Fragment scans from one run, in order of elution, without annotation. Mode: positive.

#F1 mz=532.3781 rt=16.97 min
286.217 2
311.156 2
339.177 2
380.324 7
382.327 2
394.301 3
396.330 45
397.322 10
399.334 2
400.251 2
404.307 2
433.327 2
488.311 4
503.324 10
503.474 2
530.235 4
530.371 8
532.377 100

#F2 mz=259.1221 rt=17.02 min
104.055 100
105.062 67
128.022 22
129.054 20
256.997 75
257.156 73

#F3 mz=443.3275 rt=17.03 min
98.095 9
107.049 1
110.108 1
111.112 1
120.108 1
132.135 1
147.090 6
165.067 1
335.239 1
371.216 1
382.348 22
383.346 5
384.351 4
410.115 1
426.270 1
440.953 1
441.305 10
443.331 100

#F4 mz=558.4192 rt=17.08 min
95.005 33
117.098 33
281.115 33
291.213 46
310.169 35
318.204 36
345.040 38
346.213 38
347.101 35
377.263 54
381.203 36
452.284 34
483.372 43
515.188 33
539.271 33
541.390 57
555.396 42
556.365 100

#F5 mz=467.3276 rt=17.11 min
104.995 4
158.057 4
267.097 4
274.129 13
277.138 4
278.037 4
293.134 4
300.112 4
322.245 4
324.123 5
391.038 4
407.281 5
430.257 5
448.157 4
448.251 5
449.181 4
465.262 6
467.324 100

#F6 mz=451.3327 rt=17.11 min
93.064 10
97.057 10
127.071 10
131.061 12
136.108 11
147.091 14
282.115 10
293.090 10
349.140 10
356.226 13
403.138 10
418.832 10
433.157 11
433.312 100
434.321 21
435.285 12
449.296 23
451.332 31

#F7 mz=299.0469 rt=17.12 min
91.050 64
99.020 58
105.060 54
107.068 67
117.957 63
120.067 48
143.066 53
151.003 51
263.191 51
265.096 57
269.083 51
270.089 49
280.287 52
281.137 57
281.313 100
284.053 55
285.058 49
297.154 95

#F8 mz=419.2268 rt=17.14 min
99.075 9
101.059 100
119.091 9
120.075 8
143.081 8
270.082 10
272.143 8
274.129 11
283.126 8
285.175 8
301.163 10
302.103 32
349.232 8
357.189 8
368.085 9
383.222 8
399.160 10
417.228 45

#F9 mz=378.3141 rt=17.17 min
98.093 11
99.095 1
126.126 1
131.082 1
133.100 1
147.092 1
155.080 1
376.180 1
378.315 100

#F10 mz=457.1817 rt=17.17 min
114.038 3
117.065 3
252.045 2
291.197 5
320.180 3
338.259 3
343.104 4
362.013 4
370.191 3
379.293 3
388.247 3
396.283 3
422.218 3
426.151 4
439.286 3
441.130 3
455.286 4
457.185 100

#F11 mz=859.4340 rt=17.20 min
141.047 3
323.144 4
324.151 12
341.154 11
342.160 3
441.206 100
441.725 2
442.210 53
442.424 3
442.974 2
443.218 19
443.318 24
444.323 6

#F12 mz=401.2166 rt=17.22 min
91.030 72
105.066 87
107.085 69
121.027 87
130.033 96
266.016 100
268.080 67
270.101 78
270.199 69
271.099 94
294.083 81
322.115 76
327.142 69
353.152 69
374.213 72
384.068 67
397.316 72
399.327 78

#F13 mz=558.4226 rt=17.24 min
74.908 8
99.042 10
117.091 82
291.214 43
344.083 9
349.255 25
367.257 11
367.371 13
368.280 8
384.251 8
407.304 12
425.321 9
538.841 8
541.388 100
542.389 11
543.397 9
544.409 8
556.380 22

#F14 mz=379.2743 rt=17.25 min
93.056 13
98.093 100
99.101 7
105.071 8
106.082 7
109.098 14
130.060 11
131.091 8
147.094 44
157.095 8
233.187 14
269.108 9
271.267 7
279.068 13
287.108 8
313.066 7
346.206 7
377.259 14

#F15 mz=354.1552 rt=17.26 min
97.036 9
119.088 11
132.075 9
137.076 9
140.150 9
146.093 9
147.098 9
181.076 18
227.073 10
240.062 10
251.176 9
255.079 23
255.185 9
283.694 14
289.228 9
308.140 100
322.111 9
336.203 40

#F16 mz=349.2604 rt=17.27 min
115.071 95
130.049 40
252.048 49
263.150 50
272.115 50
277.087 49
288.111 40
291.112 60
292.073 49
302.077 52
303.137 41
306.160 45
315.173 48
318.141 63
319.090 56
333.076 73
334.058 71
347.081 100

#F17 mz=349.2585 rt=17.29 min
94.068 55
105.048 62
109.087 43
115.070 57
131.030 34
265.021 50
269.090 35
288.274 49
288.961 58
289.168 34
292.113 47
305.672 63
319.198 40
332.107 55
333.087 100
347.116 44
347.239 83
349.260 77

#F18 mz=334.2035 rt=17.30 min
101.000 21
105.069 13
108.043 10
113.007 10
117.061 12
118.055 11
119.081 11
132.085 9
133.048 11
254.225 12
255.116 9
267.061 10
270.207 100
271.221 11
298.193 12
299.179 21
316.198 10
332.256 13

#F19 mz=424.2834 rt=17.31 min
105.072 18
110.061 37
111.071 14
268.123 9
282.317 9
288.133 9
289.180 8
323.181 8
362.030 9
371.244 10
378.212 11
396.285 100
396.441 9
397.284 16
410.205 9
422.096 11
422.309 32
424.279 76

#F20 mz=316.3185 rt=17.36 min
88.071 2
106.085 2
114.083 3
115.051 3
119.049 2
133.096 2
137.040 2
254.072 3
271.082 2
272.117 2
288.104 2
289.121 2
290.156 2
299.167 3
300.069 3
302.106 2
314.206 3
316.319 100

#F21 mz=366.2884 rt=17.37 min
99.074 17
100.089 5
105.067 5
106.072 5
115.074 18
117.085 7
133.123 7
157.121 9
262.213 8
289.148 6
291.249 6
297.122 6
304.125 5
319.055 9
331.229 6
347.208 5
349.255 100
350.267 22

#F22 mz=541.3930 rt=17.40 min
117.097 37
152.095 36
263.101 35
271.197 39
274.131 35
292.047 33
294.120 37
308.097 34
314.160 43
345.343 39
355.139 34
358.367 35
379.263 33
381.292 32
395.160 39
476.253 41
477.508 61
539.183 100

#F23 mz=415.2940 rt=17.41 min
114.086 2
147.088 13
149.057 2
170.068 2
180.144 2
263.115 2
266.062 2
271.094 3
278.153 2
283.188 2
302.119 3
314.118 5
344.140 3
357.143 3
359.160 2
395.050 2
413.247 2
415.295 100

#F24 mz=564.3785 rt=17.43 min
101.069 3
132.039 3
141.058 3
216.037 3
278.144 3
283.112 3
299.265 3
301.148 3
410.886 3
433.125 4
447.300 3
490.138 3
549.246 4
561.414 4
562.308 3
562.701 4
562.863 3
564.373 100

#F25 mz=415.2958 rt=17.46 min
92.050 4
93.073 3
94.056 4
118.061 4
147.089 20
151.091 4
269.098 3
278.125 5
302.099 16
309.083 3
314.136 4
327.203 3
338.049 4
371.167 3
373.099 3
413.199 3
413.336 5
415.295 100

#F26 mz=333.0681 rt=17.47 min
97.014 18
101.003 15
105.065 19
109.105 22
120.041 100
130.038 20
130.156 17
145.030 15
250.891 16
262.142 13
265.189 26
270.191 15
286.054 13
299.178 22
305.182 23
306.179 20
318.091 18
331.281 22

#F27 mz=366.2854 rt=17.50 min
94.018 6
97.061 24
99.078 30
103.054 7
105.070 11
115.074 45
117.088 10
121.056 5
157.124 26
158.130 12
169.048 5
268.131 61
269.148 8
288.116 5
334.108 5
349.098 6
349.255 100
350.263 10

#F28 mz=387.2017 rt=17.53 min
101.012 54
105.026 62
252.104 58
265.147 88
268.090 64
285.190 76
294.089 59
305.210 62
308.258 62
315.111 56
327.229 100
340.168 55
345.126 74
351.233 56
353.136 53
355.272 53
369.982 68
385.249 79

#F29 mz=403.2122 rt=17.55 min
103.050 2
140.038 1
288.079 2
303.109 2
312.135 1
329.153 1
331.168 1
332.176 1
345.167 7
355.188 2
358.135 3
373.166 12
375.171 2
383.236 1
387.179 2
388.175 2
401.224 1
403.211 100

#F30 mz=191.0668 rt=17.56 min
89.036 49
91.053 26
100.013 23
102.031 52
114.037 27
115.047 31
116.049 100
116.156 6
117.052 34
117.977 5
118.070 27
126.977 21
130.035 25
143.061 42
146.033 26
148.101 18
161.074 54
191.066 45

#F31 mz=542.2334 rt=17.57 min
105.062 89
107.091 45
129.045 46
157.109 52
293.140 47
309.133 64
310.075 52
313.250 50
315.141 46
341.107 69
351.166 49
376.151 50
408.144 73
409.186 100
415.340 47
481.291 50
510.196 49
540.308 78

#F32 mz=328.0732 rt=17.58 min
91.052 13
93.067 12
105.061 13
106.069 13
115.051 15
116.054 12
129.055 17
253.194 13
254.210 12
272.082 16
281.216 13
283.116 12
300.088 100
310.164 13
315.096 16
316.153 13
326.151 20
326.344 40

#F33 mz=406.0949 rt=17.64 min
106.085 21
288.081 21
305.039 57
306.050 62
307.055 28
308.072 22
334.045 22
335.054 30
345.163 20
349.077 94
351.074 25
363.081 32
374.166 22
378.093 100
379.103 25
380.111 20
387.251 19
404.210 79

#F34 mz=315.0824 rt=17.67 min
105.063 29
106.094 36
107.048 29
115.047 33
152.079 30
268.255 84
269.220 26
271.111 34
272.066 100
273.059 29
274.126 34
277.860 26
284.079 96
297.177 30
300.050 32
301.066 60
313.085 33
313.212 46

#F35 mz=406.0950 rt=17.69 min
271.080 18
278.053 22
288.082 16
305.050 100
306.055 76
307.041 44
321.077 38
326.088 24
328.107 19
334.045 41
349.076 74
362.067 32
363.058 17
378.103 100
379.107 35
380.104 34
387.255 38
391.061 31

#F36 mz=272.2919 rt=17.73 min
129.098 60
254.224 73
270.148 31
270.329 37
272.290 100

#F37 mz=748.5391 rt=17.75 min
115.079 19
266.160 13
271.142 11
280.127 10
307.216 9
327.106 22
355.219 12
356.272 9
365.246 15
385.234 13
403.221 10
421.288 13
424.314 11
510.471 10
731.515 100
731.753 13
732.532 32
748.538 78

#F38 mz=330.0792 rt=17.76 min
95.022 39
108.057 26
110.053 46
121.051 100
123.028 45
139.014 28
155.087 53
217.089 34
268.217 34
275.153 35
280.113 30
282.176 30
286.179 33
297.068 40
298.070 31
299.106 36
313.086 33
314.091 37

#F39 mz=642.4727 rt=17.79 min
98.098 7
154.116 2
258.105 2
270.186 2
275.155 2
281.112 2
289.177 2
302.097 2
313.063 2
363.191 2
373.178 2
377.167 2
452.247 2
542.136 2
543.437 2
575.249 2
640.271 3
642.473 100

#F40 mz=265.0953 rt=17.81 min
91.055 17
119.095 18
265.093 100

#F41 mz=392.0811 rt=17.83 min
111.045 5
270.075 10
277.051 21
278.050 5
305.044 17
306.048 7
307.036 7
333.052 4
361.035 100
362.038 29
363.040 27
373.192 9
379.045 14
379.291 6
380.050 4
381.054 6
390.285 3
392.078 7

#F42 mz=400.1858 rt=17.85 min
95.078 34
108.041 31
109.072 35
112.036 100
113.048 31
139.053 47
140.032 58
147.086 30
282.145 34
302.241 32
323.124 29
342.334 39
346.242 32
349.198 34
355.214 37
359.217 55
382.299 29
398.349 78

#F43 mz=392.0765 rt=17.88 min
270.075 8
271.088 2
276.042 5
277.053 16
278.057 5
279.050 3
282.027 3
305.046 15
306.052 5
307.049 5
333.036 2
361.038 100
362.042 24
363.037 21
373.177 4
379.057 6
381.044 4

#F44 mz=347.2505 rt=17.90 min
97.068 32
105.071 100
109.099 32
146.088 37
268.118 30
272.128 26
276.021 27
278.053 23
289.086 28
298.731 43
300.291 35
302.081 24
304.142 31
307.342 29
327.066 33
329.250 28
334.093 35
345.174 35

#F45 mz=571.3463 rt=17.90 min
128.070 7
297.127 8
310.171 8
336.164 12
373.166 10
377.262 8
390.275 16
391.283 9
392.289 14
408.285 9
520.352 14
529.315 8
539.298 13
552.251 10
553.346 15
556.354 7
569.346 10
571.343 100

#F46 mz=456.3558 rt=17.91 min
91.041 51
105.082 56
111.093 58
308.165 58
309.195 100
311.150 51
312.185 56
333.033 53
341.101 49
348.105 53
371.223 52
377.260 52
378.078 55
409.411 49
411.158 78
419.333 99
439.345 53
454.178 52

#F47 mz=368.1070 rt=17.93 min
95.080 37
105.069 23
107.081 20
114.050 25
116.046 21
130.062 100
268.127 21
275.165 21
277.086 20
287.175 24
291.095 21
294.032 20
306.087 29
309.054 31
325.104 26
335.104 20
335.211 24
354.081 23

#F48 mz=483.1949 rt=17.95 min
135.122 7
259.127 9
279.023 7
287.167 13
295.093 7
302.190 54
303.198 29
316.208 18
317.205 22
346.036 8
401.277 9
411.397 8
413.286 8
430.099 7
430.294 8
472.795 9
480.300 11
483.193 100

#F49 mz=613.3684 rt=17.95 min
98.092 31
144.085 16
171.147 18
291.166 16
299.258 16
312.112 17
352.177 17
358.191 19
392.291 42
393.425 18
438.310 24
439.295 20
451.185 19
499.303 18
595.292 18
595.665 17
598.339 100
599.338 54

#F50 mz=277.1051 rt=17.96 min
90.042 8
102.044 8
118.089 9
119.088 6
128.153 5
129.044 5
142.992 7
219.192 3
257.072 6
258.110 7
259.097 34
260.105 7
261.131 19
263.941 3
264.902 2
267.847 2
275.018 5
277.105 100

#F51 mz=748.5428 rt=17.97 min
97.064 12
99.041 8
115.070 19
202.100 8
307.213 28
323.105 9
366.262 11
393.208 8
423.293 30
466.120 8
482.331 9
501.194 8
711.465 8
731.506 100
732.538 52
733.508 8
746.420 11
748.545 84

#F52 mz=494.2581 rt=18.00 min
115.073 15
119.101 14
130.043 44
155.070 52
158.063 13
259.121 14
287.145 45
304.089 13
305.162 100
311.158 13
339.277 13
346.208 13
348.062 15
356.088 13
391.195 24
414.302 13
425.309 19
466.151 14

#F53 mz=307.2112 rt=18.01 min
106.065 14
108.039 8
115.052 8
118.061 8
119.066 12
120.101 8
134.099 100
135.093 16
145.080 12
154.060 8
158.090 7
167.795 14
216.099 9
274.165 10
287.193 13
288.076 8
290.203 11
305.161 9

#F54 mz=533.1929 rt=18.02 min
95.046 12
123.045 11
142.071 8
291.111 8
292.105 10
303.099 14
304.111 8
332.088 8
335.144 19
353.150 100
354.153 16
367.223 7
428.089 8
499.378 31
517.242 8
517.404 25
531.193 8
531.383 11

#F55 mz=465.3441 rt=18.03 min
92.055 6
120.075 6
122.093 8
278.067 5
312.012 5
323.253 12
330.117 5
336.244 6
340.214 6
360.127 5
371.077 6
391.096 5
411.297 8
446.175 5
447.335 6
463.162 8
463.316 8
465.343 100

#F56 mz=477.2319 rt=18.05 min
105.068 30
145.087 16
289.087 16
315.780 17
357.199 23
365.301 17
366.197 27
379.134 17
385.112 18
404.088 21
408.271 18
414.217 17
423.139 20
436.229 16
445.155 19
460.161 100
461.153 49
475.163 19

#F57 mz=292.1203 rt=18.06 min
90.035 19
98.928 4
98.995 10
111.025 9
125.020 100
127.004 23
128.007 13
129.054 7
135.950 11
146.104 4
165.030 12
262.102 11
272.125 10
274.104 11
275.192 11
290.180 19

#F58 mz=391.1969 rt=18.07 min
105.039 14
119.095 14
121.087 17
136.069 42
264.164 18
275.263 18
277.045 25
284.071 14
292.088 14
305.042 57
313.196 14
328.139 14
333.174 16
350.070 16
361.044 100
362.046 27
363.021 17
373.234 17

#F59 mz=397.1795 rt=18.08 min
91.034 9
98.093 42
99.096 15
100.076 9
105.061 10
147.085 9
226.088 11
280.149 100
281.157 16
296.240 10
323.794 9
339.037 10
353.338 11
365.217 9
380.137 12
394.312 14
395.111 10
395.309 78

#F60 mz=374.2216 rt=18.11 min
128.055 1
129.068 2
130.069 1
156.086 1
257.112 1
271.130 2
273.134 10
274.146 3
285.142 4
287.141 1
294.977 1
315.187 21
316.190 7
317.197 1
332.207 2
333.211 1
372.247 2
374.222 100

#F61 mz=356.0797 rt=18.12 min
103.053 100
105.067 69
120.075 77
134.101 61
146.065 59
213.032 53
270.034 58
275.174 55
303.229 53
309.064 58
321.241 82
331.175 76
339.162 78
340.192 53
340.315 91
354.111 88
354.213 80
354.297 49

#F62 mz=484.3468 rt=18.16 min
101.056 100
111.060 11
117.083 11
133.053 12
255.233 11
265.202 12
280.141 12
290.972 17
291.124 21
309.237 14
326.133 17
348.072 11
367.151 13
377.039 16
379.153 15
450.266 19
469.360 12
482.293 18

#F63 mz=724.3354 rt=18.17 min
251.157 26
292.111 31
322.044 29
323.262 30
337.086 30
345.161 100
350.080 28
363.151 45
372.325 27
380.326 29
383.217 27
423.896 34
431.199 81
432.199 34
518.220 32
536.341 25
601.719 26
652.375 31

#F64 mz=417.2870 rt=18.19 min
97.008 7
103.045 7
104.061 6
105.068 22
108.066 10
109.063 11
115.056 7
119.086 24
159.068 7
160.119 6
270.207 6
297.118 7
302.100 33
303.099 10
350.185 7
398.340 6
415.302 8
417.292 100

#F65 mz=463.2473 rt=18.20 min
115.092 59
119.063 52
144.050 42
264.123 46
271.995 44
298.092 48
303.119 60
317.384 49
322.193 57
335.129 100
378.136 49
412.163 42
416.191 52
435.109 52
443.216 48
445.138 85
447.329 99
461.306 58

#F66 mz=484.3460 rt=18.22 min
101.054 100
102.065 20
124.040 15
189.011 19
269.089 30
269.240 17
277.035 15
277.201 17
280.114 19
280.997 14
288.107 15
303.225 15
324.170 14
327.045 17
327.211 21
357.194 22
467.140 16
482.245 20

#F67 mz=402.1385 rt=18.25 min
109.100 57
115.052 43
154.062 53
181.068 41
257.069 46
284.220 42
285.113 46
294.126 46
329.173 43
342.149 53
358.243 51
359.154 46
360.069 46
369.198 48
385.134 49
387.254 56
400.216 100
402.133 69

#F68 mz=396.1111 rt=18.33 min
98.090 7
261.102 6
265.053 36
266.059 12
267.047 4
293.051 7
294.057 13
295.055 5
307.031 9
322.043 55
323.050 19
324.053 18
337.072 100
338.077 29
339.071 39
378.098 16
379.297 10
394.305 57

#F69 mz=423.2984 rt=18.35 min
111.040 4
131.091 4
271.101 5
273.220 4
284.057 4
286.152 5
298.165 4
306.119 4
309.086 7
311.210 5
334.051 4
340.291 5
353.231 5
357.209 8
361.099 5
389.264 9
406.216 7
423.299 100

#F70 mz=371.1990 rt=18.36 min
97.054 6
101.056 6
105.065 12
120.078 9
131.058 5
132.068 6
147.092 100
160.977 5
266.096 4
283.132 5
299.158 8
309.081 5
312.840 5
321.178 5
325.138 4
336.106 5
344.166 5
356.199 4

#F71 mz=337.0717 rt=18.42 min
94.056 40
103.037 53
121.064 46
122.068 34
126.051 45
151.094 36
275.183 61
277.125 59
279.116 41
282.194 45
290.158 100
291.178 52
298.202 37
302.280 38
306.219 38
320.117 48
321.132 37
335.162 90

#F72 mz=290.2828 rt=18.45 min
91.048 100
92.056 40
93.067 15
111.058 13
132.055 13
144.045 7
145.064 4
230.855 14
254.762 5
255.273 8
272.148 9
273.160 15
276.346 2

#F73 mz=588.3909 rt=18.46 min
95.077 61
97.060 65
103.072 100
106.064 61
117.087 60
147.129 69
263.141 67
289.119 63
322.215 73
348.050 64
366.115 83
419.146 60
496.349 61
511.056 73
514.327 67
524.192 60
555.317 89
573.239 64

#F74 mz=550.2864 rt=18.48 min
101.062 100
105.075 27
283.155 19
301.169 65
302.170 38
303.163 17
315.150 18
319.175 35
323.248 24
371.085 19
388.128 31
397.153 17
398.126 16
419.222 30
481.313 22
532.281 20
533.249 17
544.287 18

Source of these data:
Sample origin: Bacteria (unidentified marine isolate)
Instrument: micrOTOF-Q II
Sample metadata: extract: ethyl acetate; medium: A1 liquid medium; method: C18 reverse phase, ESI positive, micrOTOF-Q II; material: bacterial culture extract; insecticidal activity class: C
Dataset: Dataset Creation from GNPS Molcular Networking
